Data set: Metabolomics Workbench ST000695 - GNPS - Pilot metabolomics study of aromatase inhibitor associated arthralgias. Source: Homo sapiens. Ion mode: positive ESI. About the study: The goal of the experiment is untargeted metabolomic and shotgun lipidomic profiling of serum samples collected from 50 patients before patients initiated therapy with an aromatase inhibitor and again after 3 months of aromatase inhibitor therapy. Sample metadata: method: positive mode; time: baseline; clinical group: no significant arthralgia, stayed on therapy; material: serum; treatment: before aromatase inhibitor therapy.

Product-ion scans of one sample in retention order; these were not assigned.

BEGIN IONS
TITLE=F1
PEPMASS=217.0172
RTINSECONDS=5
55.0511 16
55.0562 7
83.0445 31
89.0542 9
98.9710 76
101.0545 24
111.0384 61
115.9573 29
116.9422 9
127.0680 8
133.9622 22
155.0607 100
157.0059 27
157.9687 30
158.0029 26
173.0704 91
175.9734 87
199.0926 17
END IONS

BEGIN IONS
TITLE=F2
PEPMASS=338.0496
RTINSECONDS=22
71.0345 21
73.0311 5
88.0591 19
90.0558 4
105.0836 4
141.0595 2
177.0329 99
179.0297 100
194.0582 1
196.0563 2
230.0334 3
232.0304 6
283.0358 3
285.0316 14
END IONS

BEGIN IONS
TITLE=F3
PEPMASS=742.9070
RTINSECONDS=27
136.9411 22
176.8818 5
218.9419 17
218.9533 5
292.8837 9
300.9491 35
316.9178 12
332.8959 13
464.9545 52
480.9176 4
480.9280 26
480.9501 11
496.8971 11
562.9352 26
562.9582 8
578.8900 12
644.9116 4
742.9039 100
END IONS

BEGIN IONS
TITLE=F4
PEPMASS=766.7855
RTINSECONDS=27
112.8964 4
136.9371 11
176.8789 6
218.9399 9
218.9577 2
292.8718 45
308.8450 30
390.8405 3
472.8459 17
472.8729 10
488.8070 5
488.8283 27
570.8185 7
570.8351 25
586.7899 38
586.8101 4
668.8066 20
766.7759 100
END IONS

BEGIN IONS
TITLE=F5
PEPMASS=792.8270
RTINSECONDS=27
176.8779 20
218.9437 23
234.9150 31
316.9162 74
318.9178 69
332.8977 36
334.8835 24
356.8530 27
438.8704 28
498.8919 49
512.8720 24
514.8624 100
536.8115 29
596.8748 72
612.8497 85
634.8245 22
694.8362 28
732.7802 69
END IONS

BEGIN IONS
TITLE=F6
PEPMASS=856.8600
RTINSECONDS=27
136.9437 12
234.9194 23
292.8863 12
300.9425 24
316.9150 42
332.8980 13
398.9263 22
480.9278 48
496.9062 47
562.9381 14
578.9056 88
594.8797 45
660.9211 38
676.8676 37
758.8749 56
796.7185 14
807.4536 13
856.8582 100
END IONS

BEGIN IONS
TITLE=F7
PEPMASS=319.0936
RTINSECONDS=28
94.9311 4
122.9222 1
136.9397 11
136.9682 1
138.9379 15
160.9019 1
176.9299 1
218.9431 4
220.9023 1
220.9337 1
220.9467 5
221.0020 2
224.2121 1
234.9182 1
236.9104 4
274.9045 2
274.9182 1
319.0936 100
END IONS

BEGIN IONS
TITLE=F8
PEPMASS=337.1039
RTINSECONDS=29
59.0624 3
94.9274 4
96.9286 3
136.9429 4
138.9370 8
176.8756 19
178.8791 11
194.9069 7
236.9157 14
238.9082 3
254.9141 5
254.9767 8
255.0620 11
279.0910 13
337.1065 100
END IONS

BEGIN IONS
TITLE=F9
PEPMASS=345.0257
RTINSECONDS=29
104.9921 12
136.9784 37
180.9700 2
258.9382 15
328.0761 9
328.0868 3
345.0274 100
END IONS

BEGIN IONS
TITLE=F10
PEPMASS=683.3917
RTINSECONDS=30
337.0919 1
425.1434 6
426.1261 2
426.1402 3
427.1027 3
427.1448 7
434.8301 1
623.2194 6
623.2455 2
641.2263 1
683.3966 100
END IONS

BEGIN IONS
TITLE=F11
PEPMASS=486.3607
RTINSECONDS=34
57.0743 2
59.0525 3
83.0884 10
89.0632 6
100.1126 100
105.0744 14
133.0853 6
145.1269 4
189.1472 5
203.1638 5
247.1910 6
387.1820 30
451.2940 2
451.3240 5
469.3279 4
469.3535 14
486.3654 71
END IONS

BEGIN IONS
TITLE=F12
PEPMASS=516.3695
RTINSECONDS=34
100.1144 3
130.0963 15
133.0900 15
410.1541 17
499.3228 6
499.3417 30
499.3629 24
516.3766 100
END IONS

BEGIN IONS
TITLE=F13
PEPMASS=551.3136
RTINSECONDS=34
89.0607 4
101.0961 4
425.1457 4
447.1123 3
453.1628 65
453.1954 3
542.8832 3
551.3204 100
END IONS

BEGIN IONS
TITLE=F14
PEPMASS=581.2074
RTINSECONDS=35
116.9709 8
134.9774 4
195.0359 100
241.0983 2
253.1044 2
255.1136 1
283.1091 8
295.1060 3
409.1826 1
521.1713 2
522.2399 1
537.2723 2
572.4059 2
581.2131 19
END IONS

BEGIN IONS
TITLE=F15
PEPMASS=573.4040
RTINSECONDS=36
59.0522 2
89.0619 3
133.0857 5
145.1222 4
147.1024 2
189.1432 3
195.0363 2
203.1670 4
252.1741 2
372.2359 3
425.1410 10
453.1595 15
471.1602 3
513.1055 3
513.1782 50
556.4150 3
564.8964 18
573.4076 100
END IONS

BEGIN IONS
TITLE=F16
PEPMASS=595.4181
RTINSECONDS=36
89.0609 5
103.0778 2
133.0841 3
145.1218 3
159.1373 2
177.1119 3
189.1469 3
271.7027 3
377.1713 3
437.2041 6
453.1631 7
491.0955 2
491.1225 7
535.1575 33
578.1355 19
586.9037 15
593.4762 2
595.4196 100
END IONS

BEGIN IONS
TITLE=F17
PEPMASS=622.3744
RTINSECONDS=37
119.0865 5
203.1363 7
208.1307 6
208.1660 6
219.1740 73
281.1008 4
281.1361 4
387.1773 38
404.2068 19
415.2112 31
416.2173 5
432.2391 21
438.1827 5
453.1822 5
605.3752 6
613.8912 3
616.7490 3
622.3755 100
END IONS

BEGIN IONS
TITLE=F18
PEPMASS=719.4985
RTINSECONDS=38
119.0857 5
287.1401 3
305.1993 7
415.2115 17
416.2164 8
417.2069 3
425.1241 3
432.2269 9
432.2436 3
433.2410 9
437.1946 19
453.1678 100
454.1672 5
455.1669 11
479.1194 5
479.1506 5
710.9935 3
719.5013 88
END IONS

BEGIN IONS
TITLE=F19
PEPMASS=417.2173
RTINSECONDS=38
91.0550 2
107.0880 1
115.0541 1
117.0688 3
118.0750 2
119.0856 88
119.1178 1
120.0892 59
121.0919 14
133.0661 2
135.0814 4
136.0833 4
137.0849 1
283.1362 4
297.1341 1
399.1950 2
399.2169 2
417.2164 100
END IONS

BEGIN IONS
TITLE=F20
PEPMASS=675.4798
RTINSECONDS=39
59.0511 2
73.0692 1
89.0610 3
133.0847 5
145.1247 2
147.1021 4
189.1504 1
203.1586 1
205.1434 1
235.1594 4
261.1434 3
339.2422 2
405.2032 4
437.1925 27
453.1651 19
453.1917 1
666.9649 8
675.4757 100
END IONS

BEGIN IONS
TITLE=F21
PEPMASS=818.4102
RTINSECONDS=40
105.0707 1
119.0859 10
135.0797 3
281.1382 6
295.1169 2
387.1797 15
397.2080 1
404.2069 7
415.2123 100
432.2386 44
818.4092 13
END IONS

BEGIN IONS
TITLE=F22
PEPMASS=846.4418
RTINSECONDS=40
119.0862 13
135.0811 5
281.1393 11
295.1188 3
397.2017 3
413.8867 1
415.2112 100
432.2379 41
846.4423 14
END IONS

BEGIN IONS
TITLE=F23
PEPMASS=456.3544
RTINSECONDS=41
59.0530 6
89.0624 6
101.1000 3
115.1108 5
145.1233 4
147.1018 3
159.1402 16
175.1208 4
203.1629 4
205.1455 4
217.1795 5
375.3281 3
403.3126 6
403.3260 8
421.3247 5
439.3247 51
447.8216 10
456.3525 100
END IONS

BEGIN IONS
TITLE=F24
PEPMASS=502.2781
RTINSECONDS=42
70.0695 1
87.0542 1
88.0769 20
88.1194 2
119.0874 11
135.0800 3
147.0628 1
279.2288 2
373.1892 3
415.1931 3
415.2083 9
415.2285 2
421.3642 1
467.3751 5
502.2773 100
END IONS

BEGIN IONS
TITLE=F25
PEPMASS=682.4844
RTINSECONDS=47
87.0844 2
89.0646 2
119.0849 5
133.0871 2
135.0812 2
159.1399 2
191.1291 2
251.1895 5
268.2191 2
281.1339 3
415.2098 32
417.2196 1
432.2368 11
433.2373 2
453.1687 3
454.1666 2
665.1483 1
682.4824 100
END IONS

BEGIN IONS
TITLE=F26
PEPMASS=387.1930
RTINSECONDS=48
71.0499 2
83.0493 6
84.0542 2
105.0682 2
129.0663 1
175.0155 40
227.0463 6
228.0506 2
231.0762 7
257.0573 3
258.0602 7
275.0710 11
313.1196 17
314.1235 62
331.1316 99
369.1794 1
370.1854 89
387.1950 100
END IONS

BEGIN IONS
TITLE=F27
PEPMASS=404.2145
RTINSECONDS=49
175.0154 19
227.0461 1
231.0785 4
275.0694 7
331.1308 74
369.2198 1
387.1937 100
END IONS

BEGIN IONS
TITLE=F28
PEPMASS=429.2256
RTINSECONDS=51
59.0623 12
83.0496 2
119.0878 49
133.0699 2
133.1007 31
135.0822 2
149.0980 3
195.0379 4
208.9598 3
227.0455 3
309.0376 3
309.1796 8
313.1208 26
318.9211 3
327.1810 4
369.1860 41
411.3163 2
429.2308 100
END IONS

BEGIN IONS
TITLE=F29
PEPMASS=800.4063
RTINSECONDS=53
89.0605 2
119.0854 10
133.0675 1
135.0810 4
159.1403 1
191.1257 1
281.1361 6
295.1153 2
313.1203 14
369.1840 68
386.2106 25
386.2556 2
397.1931 2
415.2123 100
432.2387 27
783.3971 2
791.5625 2
800.4117 19
END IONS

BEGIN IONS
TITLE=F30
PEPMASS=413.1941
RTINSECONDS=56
105.0701 7
111.0478 7
129.0535 5
133.0635 51
135.0810 8
146.8713 6
148.8890 21
232.9815 62
250.9930 15
269.0052 8
279.1189 36
279.1305 6
293.0045 100
310.9791 7
311.0144 33
353.0317 15
357.1272 8
413.1920 59
END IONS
